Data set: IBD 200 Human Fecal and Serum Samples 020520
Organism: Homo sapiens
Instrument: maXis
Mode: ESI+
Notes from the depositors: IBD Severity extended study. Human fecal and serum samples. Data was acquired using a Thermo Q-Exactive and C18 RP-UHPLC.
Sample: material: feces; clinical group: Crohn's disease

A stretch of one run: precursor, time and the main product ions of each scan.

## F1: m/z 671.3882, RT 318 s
≤ 15 %: 73.0267 80.0521 90.0620 111.0724 115.0759 117.0890 122.0624 131.0665 134.0879 164.0893 168.1031 175.0926 178.1137 193.1078 199.0859 199.1227 210.1122 232.1283 240.1128 254.1403 265.1582 309.1657 393.2056 481.2519. > 15 %: 87.0424 89.0576 102.0660 124.0775 133.0835 144.0746 146.0903 155.0966 166.0877 177.1090 188.1009 221.1350.

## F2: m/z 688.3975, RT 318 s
≤ 15 %: 73.0264 80.0522 87.0430 111.0708 131.0677 134.0870 161.1133 165.0772 166.0822 178.1149 187.0917 190.1219 199.1192 201.1089 210.1131 226.1300 232.1266 235.7921 239.1543 243.1458 282.9623 525.2781 569.3105 641.2601 657.3603 681.3843. > 15 %: 89.0584 102.0651 124.0782 133.0831 144.0740 146.0903 155.0981 177.1093 188.1016 221.1360.

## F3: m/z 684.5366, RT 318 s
≤ 15 %: 73.0265 87.0418 117.0881 131.0701 134.0869 175.0964 190.1156 199.0895 199.1240 222.1389 243.1221 243.1528 254.1400 309.1844 324.1726 325.9221 419.2352 481.2619 503.3081 569.3156. > 15 %: 80.0526 89.0586 102.0654 124.0785 133.0830 144.0738 146.0911 155.0961 166.0871 168.1049 177.1094 188.1002 210.1171 221.1347 232.1295 265.1473.

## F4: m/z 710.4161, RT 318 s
≤ 15 %: 73.0262 80.0529 87.0434 90.0624 111.0708 113.0589 117.0887 134.0870 149.0830 159.1003 168.1045 175.0819 188.1040 190.1203 201.1097 210.1117 219.1181 222.1437 243.1173 253.1338 276.1545 303.9178 622.0190. > 15 %: 89.0580 102.0658 124.0779 133.0839 144.0721 146.0915 155.0967 166.0875 177.1098 178.1122 199.1219 221.1359 232.1271.

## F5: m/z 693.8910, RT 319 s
≤ 15 %: 80.0533 90.0596 117.0898 142.0894 157.0831 161.1147 164.1033 168.1056 175.0895 178.1133 203.1261 210.1108 232.1282 243.1167 243.1494 250.1334 265.1569 279.8158 283.1725 327.1972 613.3358 657.3713. > 15 %: 87.0421 89.0576 102.0658 124.0788 133.0841 144.0732 146.0914 155.0981 166.0867 177.1091 188.1008 199.1224 221.1378 254.1385.

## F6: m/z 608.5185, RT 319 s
≤ 15 %: 73.0264 73.0640 87.0420 134.0864 149.0822 175.0945 178.1098 190.1144 207.7826 221.1127 221.1346 232.1255 235.7892 236.1224 254.1432 265.1449 309.1909 327.1951 349.1829 375.2018 393.2074 437.2259 463.2455. > 15 %: 80.0529 89.0578 102.0650 124.0780 133.0833 144.0734 146.0916 155.0976 166.0877 168.1035 177.1079 188.1004 210.1123.

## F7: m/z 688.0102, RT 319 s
≤ 15 %: 73.0281 87.0437 113.0583 117.0922 131.0676 134.0870 155.0965 164.0932 168.1033 199.1184 206.7754 210.1126 211.1180 232.1294 235.7931 243.1503 254.1427 264.1437 265.1624 278.8876 309.1901 320.1617 347.1616 645.3487. > 15 %: 80.0524 89.0579 102.0654 124.0784 133.0841 144.0740 146.0899 166.0878 175.0938 177.1095 188.1001 221.1371.

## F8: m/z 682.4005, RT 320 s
≤ 15 %: 58.0414 73.0270 80.0491 87.0416 113.0583 117.0895 131.0683 134.0872 155.0966 168.1047 175.0933 188.1018 193.1091 199.1219 232.1273 235.7880 243.1167 248.8890 250.8023 254.1402 265.1451 276.1546 279.8157 375.2016 437.2263 657.3671. > 15 %: 89.0587 102.0647 124.0789 133.0829 144.0749 146.0925 166.0867 177.1089 210.1132 221.1353.

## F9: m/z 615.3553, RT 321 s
≤ 15 %: 80.0525 131.0694 165.0792 175.0920 178.1122 192.0924 199.0885 199.1240 206.7730 231.2877 235.7909 243.1481 254.1371 265.1377 279.8186 309.1904 393.2110 437.2323 481.2630 569.3190 613.3369. > 15 %: 73.0275 89.0584 102.0664 124.0779 133.0838 144.0746 146.0905 155.0965 166.0862 168.1034 177.1091 188.1000 210.1110 221.1363 232.1269.

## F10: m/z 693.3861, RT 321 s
≤ 15 %: 87.0423 111.0715 112.0171 117.0880 131.0659 134.0871 159.0950 190.1207 193.1020 208.1197 210.1115 219.1071 222.7996 232.1251 237.1322 243.1499 265.1627 276.1573 298.1625 369.2354 375.1948 393.2011 476.2558 656.9907. > 15 %: 89.0580 102.0655 124.0790 133.0835 144.0735 146.0919 155.0977 166.0857 177.1094 188.0982 199.1220 221.1358.

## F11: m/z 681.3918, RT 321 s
≤ 15 %: 73.0292 80.0526 90.0614 131.0659 144.0735 155.0956 156.0977 190.1216 210.1105 212.1321 219.1080 221.7857 222.1372 232.1291 243.1156 243.1441 252.8629 254.1384 265.1572 276.1588 371.2304 507.2780 525.2887. > 15 %: 87.0420 89.0579 102.0652 117.0889 124.0775 133.0834 146.0919 166.0875 168.1028 177.1109 178.1129 188.1013 221.1327.

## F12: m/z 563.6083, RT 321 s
≤ 15 %: 115.0720 131.0659 159.1010 166.0846 168.1029 174.0728 178.1125 190.1297 192.0900 193.1087 199.1191 207.0536 220.8601 221.1349 232.1275 254.1337 279.8103 327.1997 393.2054 437.2470 447.2297 463.2509 487.3435 518.7775. > 15 %: 73.0285 80.0542 87.0424 89.0576 102.0663 124.0771 133.0833 144.0734 146.0915 177.1096 188.1001 210.1124.

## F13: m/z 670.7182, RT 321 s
≤ 15 %: 73.0284 80.0522 115.0747 117.0904 131.0666 134.0863 155.0957 178.1140 181.0832 190.1161 193.1081 199.1240 210.1110 219.1140 226.9476 232.1284 235.7896 254.1404 265.1464 287.1475 393.2094 481.2643 507.2727 627.3425. > 15 %: 87.0433 89.0583 102.0650 124.0783 133.0836 144.0739 146.0919 166.0872 168.1058 177.1092 188.1017 221.1332.

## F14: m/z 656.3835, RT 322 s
≤ 15 %: 73.0269 80.0524 107.0675 111.0710 117.0886 131.0667 134.0881 146.0935 175.0863 178.1095 190.1135 210.1109 235.7896 243.1471 254.1458 265.8102 279.8185 324.1701 419.2157 481.2729 523.2738 551.2906 569.3124 613.3463. > 15 %: 87.0425 89.0582 102.0651 124.0790 133.0830 144.0761 155.0962 166.0865 177.1087 188.1001 221.1350 265.1385.

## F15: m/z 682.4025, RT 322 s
≤ 15 %: 73.0263 131.0684 165.0800 168.1068 175.0906 176.1024 188.0988 189.1040 199.1263 207.7854 232.1266 245.1376 254.1382 264.1451 265.1593 309.1891 351.9306 391.1932 394.2115 434.4727 435.2195 481.2654 613.3400. > 15 %: 80.0533 89.0573 102.0655 117.0885 124.0785 133.0828 144.0718 146.0920 155.0956 166.0883 177.1107 210.1140 221.1389.

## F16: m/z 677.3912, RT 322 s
≤ 15 %: 73.0258 73.0623 117.0900 134.0875 147.0928 175.0970 190.1158 199.0908 199.1224 206.7724 219.1204 219.9461 231.9092 232.1284 235.7889 243.1492 251.8098 254.1376 265.1613 276.1512 309.1659 327.1955 481.2590. > 15 %: 89.0577 102.0651 124.0779 133.0833 144.0735 146.0906 155.0947 166.0875 168.1044 177.1098 188.1009 210.1138 221.1328.

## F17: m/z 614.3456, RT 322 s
≤ 15 %: 73.0279 80.0513 87.0413 111.0738 155.0952 166.0865 190.1198 199.1190 206.7747 221.1206 232.1269 235.7891 237.1366 248.1079 254.1410 263.1329 265.1383 265.1637 276.1621 279.8176 284.1322 287.1412 437.2298 479.2448 481.2631 557.2931 570.3224. > 15 %: 89.0578 102.0647 124.0781 133.0832 144.0736 146.0913 168.1031 177.1096 188.0994.

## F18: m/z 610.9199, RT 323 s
≤ 15 %: 73.0267 111.0760 113.0610 117.0896 131.0676 175.0846 190.1144 210.1137 225.1084 232.1294 235.7936 243.1485 254.1413 265.1570 284.1392 309.1870 350.1779 353.1852 375.1950 393.2104 438.2280 595.3273. > 15 %: 80.0530 87.0420 89.0578 102.0658 124.0778 133.0838 144.0732 146.0907 155.0954 166.0882 168.1031 177.1094 188.1015 221.1355.

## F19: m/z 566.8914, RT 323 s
≤ 15 %: 73.0282 73.0666 87.0417 99.9856 134.0865 137.0601 142.0884 155.0970 219.1097 226.9435 232.1304 237.8754 265.1607 270.1385 287.1447 298.1647 413.2197 438.2330 472.2589 482.2625 507.2737 525.2803. > 15 %: 80.0529 89.0580 102.0649 124.0789 133.0830 144.0733 146.0918 166.0877 168.1034 177.1095 188.0989 210.1104 221.1325 481.2633.

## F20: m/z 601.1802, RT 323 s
≤ 15 %: 73.0276 90.0608 103.0687 131.0665 134.0897 155.0987 175.0911 181.0911 190.1181 192.0987 199.1226 210.1104 219.1174 221.1126 221.1368 254.1444 265.1600 282.1520 299.1381 309.1849 322.1685 437.2310 538.8126 582.3150. > 15 %: 80.0537 89.0586 102.0666 124.0784 133.0835 144.0747 146.0922 166.0867 168.1054 177.1111 188.1004 232.1293.

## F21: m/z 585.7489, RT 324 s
≤ 15 %: 73.0268 80.0524 87.0419 131.0669 134.0868 137.0606 146.0901 155.0954 168.1033 175.0897 188.1007 190.1202 193.1094 196.0808 199.0907 210.1148 212.1293 221.1339 232.1273 254.1393 262.1192 299.8355 393.2065 437.2276 481.2605 507.2947 525.2805 569.3140 583.2531. > 15 %: 89.0584 102.0655 124.0775 133.0827 144.0746 166.0903 177.1088.

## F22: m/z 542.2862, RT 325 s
≤ 15 %: 58.9582 80.0527 82.0149 87.0392 90.0634 97.0602 102.0659 103.0393 107.0878 124.0763 129.0545 144.0749 152.0540 166.0851 174.0695 177.1096 189.0362 194.0848 196.0947 200.1288 207.0497 232.1255 251.0752 339.1741 348.9983 381.1808 383.1735 419.2196 438.2312 483.2232 525.2735. > 15 %: 73.0273 89.0581 133.0840 162.1099 163.1122.

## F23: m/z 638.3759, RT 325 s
≤ 15 %: 73.0643 80.0532 87.0415 131.0672 134.0867 144.0726 155.0981 168.1045 178.1109 190.1188 199.0942 199.1248 210.1143 222.7893 225.1138 237.8688 254.1376 265.1588 276.1494 298.1682 309.1895 314.6645 391.1886 393.2154 415.2488 613.3378. > 15 %: 89.0579 102.0661 124.0778 133.0835 146.0904 166.0874 177.1092 188.0997 221.1351 232.1277.

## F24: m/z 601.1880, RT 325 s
≤ 15 %: 73.0272 87.0419 111.0712 117.0875 131.0705 134.0879 137.0645 155.0970 165.0805 168.1055 190.1180 199.0911 199.1243 232.1252 235.7927 236.1278 249.1163 265.1637 279.8191 375.1937 393.2023 437.2366 569.3060. > 15 %: 80.0527 89.0579 102.0654 124.0789 133.0834 144.0750 146.0891 166.0881 177.1083 188.1002 210.1131 221.1352 254.1402.

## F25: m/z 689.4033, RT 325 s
≤ 15 %: 73.0282 73.0641 80.0517 87.0423 102.0658 117.0888 131.0678 134.0859 135.0951 146.0905 155.0970 168.1020 178.1113 190.0979 210.1145 219.1218 221.1125 232.1271 235.7904 265.1626 279.8148 314.1603 347.1688 361.6682 658.3749. > 15 %: 89.0580 124.0771 133.0836 144.0764 166.0856 175.0984 177.1098 188.1014 199.1215 221.1329 437.2412.

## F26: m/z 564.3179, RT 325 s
≤ 15 %: 73.0281 102.0675 131.0697 134.0863 155.0956 166.0893 168.1044 175.0912 193.1091 199.1209 203.1030 221.1340 232.1288 233.7879 234.1433 251.0762 254.1387 262.1171 276.1501 277.0913 298.1661 397.1976 437.2347 525.2861 561.3149. > 15 %: 80.0525 87.0428 89.0577 124.0784 133.0833 144.0740 146.0912 177.1102 188.1003 210.1171.

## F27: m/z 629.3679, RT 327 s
≤ 15 %: 73.0256 73.0629 87.0404 111.0705 117.0906 131.0681 134.0878 165.0796 168.1026 175.0937 178.1088 190.1203 199.1281 207.7834 232.1276 254.1454 265.1365 283.1701 331.1719 349.1823 429.3004 481.2565 519.9106 569.3180. > 15 %: 89.0580 102.0650 124.0788 133.0836 144.0751 146.0905 155.0970 166.0878 177.1097 188.1012 210.1141 221.1338.

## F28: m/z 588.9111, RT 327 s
≤ 15 %: 73.0263 87.0415 117.0879 137.0604 146.0900 168.1030 175.0944 190.1137 192.1001 199.0920 208.1146 210.1140 221.1335 222.1351 243.1145 254.1405 263.1360 265.1367 284.1342 393.2049 438.4966 513.2697 516.2896 529.2189 569.3196. > 15 %: 80.0534 89.0587 102.0656 124.0793 133.0837 144.0749 155.0970 166.0864 177.1086 188.0995 232.1274.

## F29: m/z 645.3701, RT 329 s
≤ 15 %: 80.0514 87.0413 131.0674 144.0784 168.1025 178.1106 188.0995 190.1178 191.7684 193.1074 219.1166 222.1406 232.1236 235.7895 254.1401 265.1364 265.1716 267.1491 280.1494 309.1825 318.3731 327.1950 393.2098 437.2260 481.2587. > 15 %: 89.0577 102.0658 124.0785 133.0835 146.0905 155.0960 166.0884 177.1089 199.1241 210.1118 221.1368.

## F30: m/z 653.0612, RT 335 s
≤ 15 %: 80.0529 90.0607 102.0647 131.0662 144.0733 149.0813 155.0952 168.1017 175.0911 188.0998 199.1230 206.7756 212.1298 221.1322 232.1215 247.1153 254.1415 267.1704 279.8176 331.1837 342.6799 481.2506 626.3480. > 15 %: 89.0577 124.0783 133.0836 146.0912 166.0890 177.1120 210.1131.

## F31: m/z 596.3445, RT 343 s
≤ 15 %: 87.0402 131.0687 146.0922 155.0956 166.0883 181.1041 188.0982 192.0912 199.1193 210.1093 210.1526 219.1120 221.1340 232.1268 254.1400 305.1853 439.2474 460.8677 468.2512 469.2453 471.2656 481.2632 495.9453 498.5306 569.3307 573.2772 593.3314. > 15 %: 89.0579 102.0662 124.0783 133.0836 144.0734 177.1093 180.0987 303.1695 304.1693.

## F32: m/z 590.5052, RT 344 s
≤ 15 %: 90.9751 102.0658 131.0701 134.0854 155.0953 166.0876 175.0804 188.1013 210.1129 214.0499 265.1406 304.1670 318.1763 343.1649 393.2212 403.2299 450.2379 468.2342 511.6637. > 15 %: 80.0527 89.0577 124.0774 133.0828 144.0742 146.0946 177.1093 180.0999 221.1362 303.1678.

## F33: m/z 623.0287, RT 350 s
≤ 15 %: 89.0573 124.0783 133.0818 177.1104 269.9319 289.9367 351.9625 393.9698 395.9642 413.9711 415.9690 455.9865 478.9867 541.0120. > 15 %: 475.9918 477.9912 540.0052 558.0121 623.0331.

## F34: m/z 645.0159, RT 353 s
≤ 15 %: 58.0410 73.0643 80.0531 90.0613 99.9847 115.0729 117.0891 131.0672 146.0917 149.0830 166.0875 168.1041 188.0981 189.0409 196.0852 207.0509 210.1158 221.1361 232.1290 233.0690 243.1166 251.0758 254.1451 277.0902 375.1949. > 15 %: 73.0275 87.0423 89.0578 102.0660 124.0783 133.0833 144.0740 177.1100.

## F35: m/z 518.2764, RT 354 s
≤ 15 %: 89.0568 203.0533 396.2342 433.2463 451.2629 477.2607 478.2497 495.2632. > 15 %: 395.2260 413.2314 414.2410 431.2436 432.2439 449.2582 450.2614 467.2672 468.2657.

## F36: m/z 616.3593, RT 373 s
> 15 %: 87.0426 89.0579 102.0664 124.0761 133.0830 155.0981 166.0870 168.1067 177.1132 188.1005 190.1153 210.1154 221.1322 231.1176 232.1261 254.1362 287.1663 310.0060 353.2130 410.4393 463.9352 535.2390 613.3325.

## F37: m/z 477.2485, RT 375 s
≤ 15 %: 107.0828 109.0970 195.1346 201.1631 243.0918 245.0685 301.1350 357.2831 361.2446 396.2258 401.2409 416.2809 419.2537 422.2385 437.2591 440.2455 451.2626 468.2771. > 15 %: 395.2230 413.2377 414.2399 415.2817 431.2455 432.2506 449.2569 450.2589 467.2690.

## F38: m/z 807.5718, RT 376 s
≤ 15 %: 357.2744 417.2871 433.2901 434.2901. > 15 %: 415.2808 416.2827.

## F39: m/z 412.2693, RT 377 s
≤ 15 %: 109.1019 135.1189 149.0933 161.1308 175.1414 188.1508 195.1388 215.1790 243.2064 261.1819 339.2693 368.6772 395.2227 403.2716. > 15 %: 357.2749 358.2848.

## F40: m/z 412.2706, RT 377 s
≤ 15 %: 125.0178 163.1460 247.1766 310.8900 321.2578. > 15 %: 95.0835 107.0840 357.2796 370.0358 397.3089.
